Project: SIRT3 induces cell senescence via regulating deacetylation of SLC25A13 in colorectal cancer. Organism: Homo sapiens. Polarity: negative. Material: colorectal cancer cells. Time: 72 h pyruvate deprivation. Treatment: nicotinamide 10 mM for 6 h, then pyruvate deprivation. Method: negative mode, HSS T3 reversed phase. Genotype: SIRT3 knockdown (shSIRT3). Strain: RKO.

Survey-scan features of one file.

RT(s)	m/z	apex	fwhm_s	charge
56	312.861	1.1e6	9	-
56	532.839	1.0e6	3	-
56	512.758	1.0e6	4	-
56	398.024	9.5e5	4	-
56	138.913	9.3e5	7	-
56	350.815	9.0e5	5	-
56	348.969	8.9e5	4	-
56	476.956	8.6e5	5	-
56	374.938	8.4e5	7	-
56	408.990	7.5e5	3	-
56	468.881	7.2e5	7	-
56	330.878	6.9e5	3	-
56	292.857	6.7e5	4	-
56	332.020	6.2e5	8	-
56	296.868	6.2e5	4	-
56	498.938	6.2e5	3	-
56	468.776	6.1e5	3	-
57	356.998	1.9e6	6	-
57	330.058	1.8e6	7	-
57	254.901	1.6e6	6	-
57	450.758	1.5e6	8	-
57	388.941	1.5e6	6	-
57	286.922	1.4e6	10	-
57	230.961	1.4e6	8	-
57	220.081	1.3e6	5	-
57	82.970	1.3e6	7	-
57	142.973	1.2e6	7	-
57	286.969	1.2e6	8	-
57	408.774	1.0e6	4	-
57	197.021	9.4e5	16	-
57	326.987	7.7e5	6	-
57	288.920	7.5e5	8	-
57	406.880	7.4e5	3	-
57	172.898	7.0e5	4	-
57	231.026	6.8e5	12	-
57	80.961	6.1e5	8	-
57	241.011	5.7e5	14	-
57	376.935	5.1e5	5	-
57	84.949	4.2e5	4	-
58	296.014	2.0e6	3	-
58	358.053	1.6e6	7	-
58	82.952	1.5e6	7	-
58	274.032	1.1e6	3	-
58	192.989	1.1e6	5	-
58	330.959	8.1e5	5	-
58	348.069	6.2e5	3	-
59	316.025	2.1e6	3	-
59	213.015	2.0e6	9	-
59	217.082	1.8e6	3	-
59	347.073	1.7e6	3	-
59	290.087	1.5e6	3	-
59	346.070	1.5e6	3	-
59	233.077	1.5e6	3	-
59	260.088	1.2e6	5	-
59	253.049	1.1e6	6	-
59	308.977	8.5e5	4	-
59	268.959	6.6e5	7	-
59	119.033	5.0e5	7	-
59	113.023	3.9e5	6	-
59	138.978	3.8e5	10	-
59	168.034	2.2e6	3	-
59	160.060	2.1e6	3	-
59	96.836	1.8e6	6	-
59	518.083	1.8e6	10	-
59	731.101	1.6e6	3	-
59	709.118	1.6e6	3	-
59	263.096	1.5e6	5	-
59	444.031	1.3e6	3	-
59	363.033	1.2e6	3	-
59	420.006	1.2e6	8	-
59	114.054	1.2e6	3	-
59	335.049	1.2e6	4	-
59	391.015	9.7e5	4	-
59	404.013	9.7e5	3	-
59	341.038	9.4e5	4	-
59	229.047	8.5e5	4	-
59	601.007	8.0e5	4	-
59	347.995	6.8e5	6	-
59	742.003	6.4e5	3	-
59	460.026	6.2e5	4	-
59	166.831	5.4e5	14	-
60	655.106	1.9e6	3	-
60	824.007	1.7e6	3	-
60	845.988	1.4e6	3	-
60	743.971	1.2e6	3	-
60	805.971	9.8e5	3	-
60	701.986	8.3e5	3	-
60	500.944	6.5e5	4	-
60	354.103	5.8e5	6	-
60	153.867	4.7e5	8	-
60	343.018	4.2e5	9	-
61	230.990	1.8e6	6	-
61	117.017	1.8e6	75	-
61	244.958	1.5e6	3	-
61	222.976	1.4e6	3	-
61	160.976	1.3e6	3	-
61	307.032	1.1e6	11	-
61	305.027	8.0e5	6	-
61	302.048	7.0e5	3	-
61	116.005	7.0e5	4	-
62	350.948	1.7e6	4	-
62	170.900	1.3e6	10	-
62	310.930	1.3e6	5	-
62	248.930	1.2e6	4	-
62	270.912	1.1e6	4	-
62	332.912	1.0e6	5	-
62	259.875	1.0e6	4	-
62	214.950	1.0e6	4	-
62	142.973	8.6e5	8	-
62	272.909	7.7e5	3	-
62	492.889	7.0e5	5	-
62	250.927	7.0e5	4	-
62	430.888	6.0e5	3	-
62	348.969	5.7e5	9	-
62	470.906	5.2e5	4	-
62	385.962	4.8e5	8	-
62	256.995	4.8e5	4	-
62	297.013	3.3e5	4	-
62	498.938	2.9e5	8	-
63	257.878	1.4e6	5	-
63	388.941	1.0e6	7	-
63	295.851	7.7e5	4	-
63	293.855	7.3e5	6	-
63	394.912	6.5e5	4	-
63	388.758	6.4e5	5	-
63	288.920	6.4e5	4	-
63	390.755	5.9e5	4	-
63	363.980	5.8e5	6	-
63	390.871	5.4e5	4	-
63	228.859	5.3e5	6	-
63	346.990	4.9e5	8	-
63	368.889	4.8e5	4	-
63	452.871	4.6e5	5	-
63	514.802	4.6e5	6	-
63	259.969	4.5e5	8	-
63	172.898	4.5e5	5	-
63	334.909	4.4e5	4	-
63	408.990	4.4e5	6	-
63	301.051	3.9e5	9	-
63	346.774	3.6e5	9	-
63	294.823	3.4e5	7	-
63	162.911	3.3e5	4	-
63	436.938	3.0e5	5	-
63	156.930	2.9e5	8	-
63	486.917	2.7e5	5	-
64	252.904	1.9e6	9	-
64	82.970	1.4e6	8	-
64	172.008	9.3e5	15	-
64	452.803	7.6e5	8	-
64	174.838	7.5e5	14	-
64	450.758	7.4e5	6	-
64	197.797	5.8e5	9	-
64	256.875	5.7e5	7	-
64	347.823	5.4e5	10	-
64	284.841	5.3e5	10	-
64	187.071	5.2e5	5	-
64	406.881	5.0e5	5	-
64	296.998	4.9e5	8	-
64	312.860	4.7e5	7	-
64	386.761	4.4e5	7	-
64	454.800	4.4e5	8	-
64	163.838	4.3e5	22	-
64	168.942	4.3e5	5	-
64	345.943	4.2e5	5	-
64	394.797	4.0e5	8	-
64	342.873	3.9e5	6	-
64	448.761	3.8e5	8	-
64	318.875	3.8e5	7	-
64	195.800	3.7e5	8	-
64	237.987	3.5e5	7	-
64	350.815	3.5e5	7	-
64	284.774	3.2e5	7	-
64	176.835	3.1e5	13	-
64	330.878	3.1e5	8	-
64	230.014	3.1e5	4	-
64	452.755	3.1e5	4	-
64	283.944	3.0e5	10	-
64	288.966	2.9e5	4	-
64	350.919	2.8e5	9	-
64	181.964	2.8e5	5	-
64	173.009	2.6e5	7	-
64	406.776	2.5e5	5	-
64	273.037	2.4e5	7	-
65	242.943	1.4e6	15	-
65	273.873	1.4e6	12	-
65	155.008	9.0e5	4	-
65	172.841	8.4e5	11	-
65	318.976	5.3e5	7	-
65	398.024	5.0e5	7	-
65	197.815	4.6e5	11	-
65	476.956	4.4e5	8	-
65	322.883	3.4e5	9	-
65	326.758	3.3e5	7	-
65	352.019	3.1e5	8	-
65	346.020	2.4e5	4	-
65	510.761	2.4e5	6	-
65	275.016	1.9e6	10	-
65	264.925	1.3e6	11	-
65	82.952	1.1e6	10	-
65	328.078	9.5e5	7	-
65	402.920	8.7e5	9	-
65	273.001	6.2e5	11	-
65	249.972	4.9e5	4	-
65	159.843	3.1e5	13	-
65	344.777	3.0e5	6	-
65	258.037	2.3e5	6	-
66	247.975	1.7e6	4	-
66	326.925	1.6e6	10	-
66	309.975	1.2e6	5	-
66	282.961	1.1e6	11	-
66	336.050	9.9e5	27	-
66	287.994	8.1e5	6	-
66	154.973	7.7e5	10	-
66	424.902	5.9e5	10	-
66	384.883	5.8e5	8	-
66	331.958	5.3e5	4	-
66	275.870	5.2e5	7	-
66	370.977	4.8e5	6	-
66	84.949	4.7e5	7	-
66	269.957	4.6e5	4	-
66	314.881	4.0e5	3	-
66	309.849	3.9e5	9	-
66	446.883	3.4e5	7	-
66	96.937	3.3e5	8	-
66	371.849	2.8e5	5	-
67	164.838	8.6e5	16	-
67	222.841	8.6e5	19	-
67	266.922	4.1e5	11	-
67	244.940	3.9e5	9	-
67	342.800	2.9e5	7	-
67	210.953	2.6e5	5	-
67	80.915	2.5e5	8	-
67	480.928	2.5e5	15	-
67	392.959	2.4e5	8	-
67	324.880	2.2e5	6	-
67	336.015	2.2e5	8	-
68	524.010	1.4e6	8	-
68	545.992	1.4e6	9	1
68	505.974	1.0e6	11	-
68	514.049	6.9e5	8	-
68	306.094	4.9e5	7	-
68	224.838	4.7e5	14	-
68	612.025	3.2e5	4	-
68	621.986	3.2e5	8	-
68	625.931	3.1e5	10	-
68	96.999	2.7e5	8	-
68	188.864	2.6e5	13	-
69	364.034	2.0e6	19	1
69	388.012	1.4e6	14	-
69	492.068	1.2e6	8	-
69	478.088	7.4e5	13	-
69	162.840	7.3e5	17	-
69	186.864	6.4e5	26	-
69	567.974	6.4e5	10	-
69	345.826	5.3e5	10	-
69	387.019	3.2e5	15	-
69	393.831	2.0e5	7	-
70	443.974	1.1e6	12	-
70	221.833	7.4e5	19	-
70	507.971	4.6e5	8	-
70	563.932	3.3e5	10	-
70	755.097	3.1e5	5	-
70	536.093	2.9e5	6	-
70	197.897	2.6e5	10	-
70	220.796	2.5e5	11	-
70	286.933	2.4e5	6	-
70	483.992	2.1e5	7	-
70	306.249	1.8e5	9	-
70	195.899	1.8e5	7	-
71	223.830	4.2e5	17	-
71	177.843	3.5e5	21	-
71	503.930	2.5e5	9	-
71	418.928	2.4e5	7	-
71	160.060	2.1e5	12	-
71	199.000	1.7e5	10	-
72	445.971	6.1e5	13	-
72	501.933	3.2e5	6	-
72	254.990	3.0e5	12	-
72	565.929	1.9e5	9	-
73	325.043	6.2e5	9	-
73	161.841	5.9e5	22	-
73	458.946	4.1e5	12	-
73	453.929	3.6e5	19	-
73	261.072	3.0e5	19	-
73	401.989	3.0e5	15	-
73	733.116	2.6e5	21	-
73	679.103	2.6e5	14	-
73	474.057	2.4e5	7	-
73	211.873	2.0e5	21	-
73	237.896	2.0e5	18	-
73	454.065	1.9e5	6	-
74	402.009	1.8e6	15	-
74	96.958	1.1e6	10	-
74	150.040	4.8e5	5	-
74	467.695	2.9e5	8	-
74	463.990	2.5e5	10	-
74	465.698	2.1e5	8	-
74	184.955	2.0e5	6	-
74	171.101	2.0e5	21	-
74	439.682	2.0e5	6	-
74	218.799	1.7e5	15	-
75	127.013	1.3e6	9	-
75	171.065	2.9e5	7	-
76	467.713	5.9e5	10	-
76	539.136	2.4e5	10	-
76	131.070	1.8e5	15	-
77	469.710	6.1e5	11	-
77	471.708	4.4e5	7	-
77	500.071	2.9e5	15	-
77	465.717	2.8e5	9	-
77	314.009	2.7e5	24	-
77	304.114	2.6e5	11	-
77	493.947	2.5e5	17	-
77	360.047	2.4e5	19	-
77	490.896	2.3e5	8	-
77	668.052	2.2e5	16	-
77	175.023	1.9e5	7	-
77	436.964	1.7e5	9	-
77	657.122	5.3e5	17	1
77	118.997	4.8e5	16	-
77	287.051	4.2e5	13	-
77	214.950	3.8e5	13	-
77	455.927	3.1e5	12	-
77	187.872	2.5e5	10	-
77	515.929	2.4e5	22	-
77	231.862	1.9e5	13	-
78	102.955	1.7e6	9	-
78	635.140	1.3e6	28	1
78	360.969	1.1e6	32	-
78	376.046	3.9e5	10	-
78	430.939	3.5e5	21	-
78	76.010	2.1e5	9	-
78	305.904	1.9e5	12	-
78	319.006	1.7e5	7	-
79	101.023	1.6e6	15	-
79	215.867	7.4e5	14	-
79	582.036	3.1e5	7	-
79	272.909	2.5e5	10	-
79	191.975	1.9e5	8	-
79	316.844	1.8e5	7	-
79	457.926	1.7e5	6	-
80	484.060	9.8e5	9	-
80	225.896	6.2e5	12	-
80	457.048	3.6e5	11	-
80	283.901	3.6e5	23	-
80	408.975	2.3e5	7	-
80	604.018	2.0e5	14	-
80	175.034	1.8e5	5	-
80	346.975	1.7e5	7	-
80	332.980	1.7e5	5	-
80	189.869	1.7e5	7	-
81	462.078	2.0e6	10	1
81	134.045	1.6e6	15	-
81	221.901	9.4e5	15	-
81	259.875	9.1e5	8	-
81	295.851	7.1e5	9	-
81	203.843	2.6e5	6	-
81	432.937	2.5e5	15	-
81	310.999	2.2e5	6	-
81	440.096	2.2e5	6	-
81	297.849	2.2e5	5	-
81	114.054	2.2e5	9	-
81	342.867	2.2e5	10	-
81	109.039	2.0e5	11	-
81	116.005	2.0e5	7	-
81	506.041	2.0e5	5	-
81	575.104	1.9e5	10	-
81	227.893	1.9e5	9	-
81	337.043	1.8e5	14	-
81	280.868	1.7e5	6	-
82	257.878	1.4e6	9	-
82	209.832	1.1e6	16	-
82	456.064	9.4e5	7	-
82	368.998	9.2e5	30	-
82	222.909	7.8e5	9	-
82	293.855	7.5e5	8	-
82	217.990	7.3e5	9	-
82	201.000	5.4e5	7	-
82	217.864	4.9e5	15	-
82	399.008	4.7e5	26	-
82	223.898	3.9e5	16	-
82	197.901	3.7e5	10	-
82	179.840	3.5e5	17	-
82	224.905	2.8e5	8	-
82	302.048	2.7e5	13	-
82	244.990	2.0e5	8	-
82	128.876	1.9e5	11	-
82	493.008	1.7e5	7	-
83	420.020	1.1e6	9	-
83	231.061	5.9e5	25	-
83	235.925	5.9e5	13	-
83	170.869	5.9e5	19	-
83	478.046	5.4e5	6	-
83	442.001	4.6e5	7	-
83	126.879	3.9e5	15	-
83	222.982	2.6e5	8	-
83	479.030	2.6e5	10	-
83	199.000	2.3e5	8	-
83	232.938	2.2e5	7	-
83	261.872	2.1e5	7	-
